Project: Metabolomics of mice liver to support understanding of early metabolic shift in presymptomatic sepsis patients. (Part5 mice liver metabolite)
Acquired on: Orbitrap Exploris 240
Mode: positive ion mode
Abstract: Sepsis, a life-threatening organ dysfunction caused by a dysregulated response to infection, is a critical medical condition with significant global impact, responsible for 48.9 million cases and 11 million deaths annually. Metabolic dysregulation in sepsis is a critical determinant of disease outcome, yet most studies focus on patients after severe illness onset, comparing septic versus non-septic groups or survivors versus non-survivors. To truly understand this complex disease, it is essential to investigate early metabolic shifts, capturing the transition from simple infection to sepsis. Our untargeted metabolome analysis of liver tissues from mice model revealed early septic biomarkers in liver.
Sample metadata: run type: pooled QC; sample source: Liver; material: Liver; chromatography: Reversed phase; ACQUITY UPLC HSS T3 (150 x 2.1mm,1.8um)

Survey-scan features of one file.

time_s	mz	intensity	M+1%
361	317.179	4.0e5	61
361	219.134	3.5e5	-
361	229.118	3.1e5	-
361	269.111	2.7e5	-
361	201.123	2.4e5	-
361	351.243	2.3e5	66
361	334.140	2.0e5	-
361	401.287	1.7e5	-
361	488.254	1.3e5	72
361	375.767	1.2e5	-
362	302.207	1.2e6	16
362	434.249	1.2e6	47
362	373.245	6.2e5	-
362	470.633	5.6e5	67
362	450.218	4.4e5	49
362	397.232	3.8e5	34
362	213.160	3.7e5	-
362	845.503	3.1e5	-
362	648.689	3.1e5	104
362	221.095	2.9e5	-
362	324.189	2.4e5	-
362	526.361	2.2e5	63
362	554.302	1.9e5	-
362	584.205	1.4e5	-
363	296.158	6.9e5	-
363	705.446	4.4e5	85
363	313.186	3.5e5	-
363	104.053	3.4e5	-
363	461.759	1.5e5	-
363	491.640	8.7e5	76
363	472.633	7.3e5	88
363	257.093	5.3e5	-
363	292.133	4.1e5	-
363	456.767	3.5e5	41
363	368.703	3.3e5	-
363	771.153	3.0e5	-
363	421.219	2.5e5	-
363	736.957	2.4e5	97
363	538.214	2.0e5	-
363	736.401	1.9e5	33
363	559.346	1.8e5	-
363	330.213	1.4e5	-
363	480.270	1.2e5	-
364	453.258	4.9e5	46
364	502.786	4.7e5	73
364	621.027	3.7e5	111
364	688.046	3.5e5	-
364	275.100	3.0e5	-
364	616.691	2.8e5	-
364	260.160	2.4e5	-
364	372.190	2.1e5	-
364	771.404	1.7e5	-
364	688.380	1.7e5	-
364	683.810	1.6e5	-
364	347.145	1.5e5	-
365	606.877	1.3e6	64
365	404.920	5.3e5	58
365	478.625	5.1e5	-
365	643.372	3.0e5	-
365	572.313	2.3e5	-
365	525.651	1.9e5	-
365	429.585	1.9e5	-
365	356.211	1.8e5	-
365	469.277	1.8e5	-
365	471.256	1.5e5	-
365	302.219	1.3e6	-
365	302.111	5.4e5	-
365	374.182	4.4e5	30
365	511.250	4.1e5	-
365	673.383	3.6e5	-
365	435.271	3.6e5	-
365	263.103	3.0e5	-
365	407.265	3.0e5	-
365	486.613	2.9e5	-
365	844.995	2.8e5	54
365	336.159	1.8e5	-
365	361.209	1.7e5	-
365	515.282	1.4e5	-
365	606.027	1.2e5	-
366	300.199	1.1e6	38
366	406.901	9.3e5	70
366	449.258	5.2e5	80
366	614.343	3.8e5	78
366	135.102	2.7e5	-
366	595.992	2.7e5	-
366	320.164	2.6e5	-
366	328.160	2.2e5	-
366	436.733	2.1e5	-
366	304.187	1.5e5	-
366	157.083	1.3e5	-
366	580.662	1.3e5	-
367	599.390	9.2e5	34
367	359.265	7.4e5	-
367	573.835	4.9e5	-
367	274.213	4.6e5	-
367	587.345	4.5e5	101
367	710.398	3.7e5	72
367	332.218	3.5e5	-
367	544.279	3.0e5	52
367	473.934	2.4e5	-
367	388.254	2.4e5	-
367	277.118	2.2e5	-
367	316.127	2.1e5	-
367	117.091	2.1e5	-
367	646.337	1.4e5	113
367	508.271	1.3e5	-
367	383.222	1.1e6	48
367	601.331	8.3e5	71
367	676.357	7.7e5	72
367	427.257	5.4e5	-
367	326.168	5.2e5	-
367	502.289	5.1e5	-
367	497.277	4.1e5	58
367	222.149	3.4e5	-
367	113.096	3.2e5	-
367	158.118	2.8e5	-
367	115.075	1.6e5	-
367	95.086	1.4e5	-
368	396.213	1.3e6	-
368	203.139	8.4e5	-
368	225.121	8.0e5	-
368	223.108	7.1e5	-
368	484.733	4.9e5	-
368	257.093	4.4e5	-
368	466.266	3.8e5	-
368	458.309	3.7e5	-
368	670.020	3.2e5	112
368	393.221	3.2e5	-
368	715.881	2.7e5	-
368	348.177	1.8e5	-
368	391.235	1.5e5	-
368	177.112	1.3e5	-
369	474.292	1.4e6	-
369	401.251	1.0e6	-
369	536.264	5.6e5	24
369	276.134	5.3e5	-
369	395.732	4.8e5	39
369	314.181	4.7e5	-
369	297.154	3.8e5	-
369	414.236	3.6e5	-
369	448.764	3.2e5	-
369	598.016	3.2e5	133
369	640.839	3.1e5	73
369	449.015	3.0e5	-
369	132.102	2.8e5	-
369	516.760	2.8e5	-
369	550.297	2.3e5	-
369	702.703	1.5e5	118
369	245.091	1.2e5	-
369	691.138	1.0e6	-
369	552.711	9.3e5	-
369	677.389	8.7e5	116
369	545.818	8.2e5	52
369	552.911	7.9e5	-
369	552.510	7.0e5	-
369	283.129	6.3e5	-
369	199.058	6.1e5	-
369	227.079	6.0e5	-
369	508.544	5.2e5	-
369	302.207	5.2e5	-
369	628.359	5.0e5	-
369	387.295	5.0e5	-
369	553.112	4.5e5	-
369	352.187	4.1e5	-
369	508.294	3.9e5	92
369	920.178	3.7e5	175
369	262.119	3.5e5	-
369	417.235	3.4e5	-
369	704.116	3.0e5	-
369	696.384	2.6e5	-
369	553.312	2.4e5	-
369	374.169	2.3e5	-
369	570.563	2.3e5	-
369	305.022	1.6e5	-
369	695.882	1.6e5	-
369	678.727	1.6e5	-
369	282.170	1.3e5	-
369	331.198	1.3e5	-
369	445.636	1.3e5	65
369	185.165	1.3e5	-
370	392.904	1.1e6	67
370	253.152	9.2e5	-
370	368.229	8.7e5	17
370	302.219	7.8e5	-
370	588.852	5.2e5	51
370	328.732	4.4e5	-
370	644.336	4.0e5	-
370	400.880	3.9e5	47
370	570.314	3.8e5	-
370	487.324	3.5e5	-
370	554.797	3.3e5	-
370	130.086	2.9e5	-
370	563.623	2.4e5	72
370	72.081	2.4e5	-
370	760.083	2.3e5	-
370	107.070	1.9e5	-
370	251.137	1.8e5	-
370	179.128	1.6e5	-
370	570.816	1.2e5	-
371	465.798	1.0e6	52
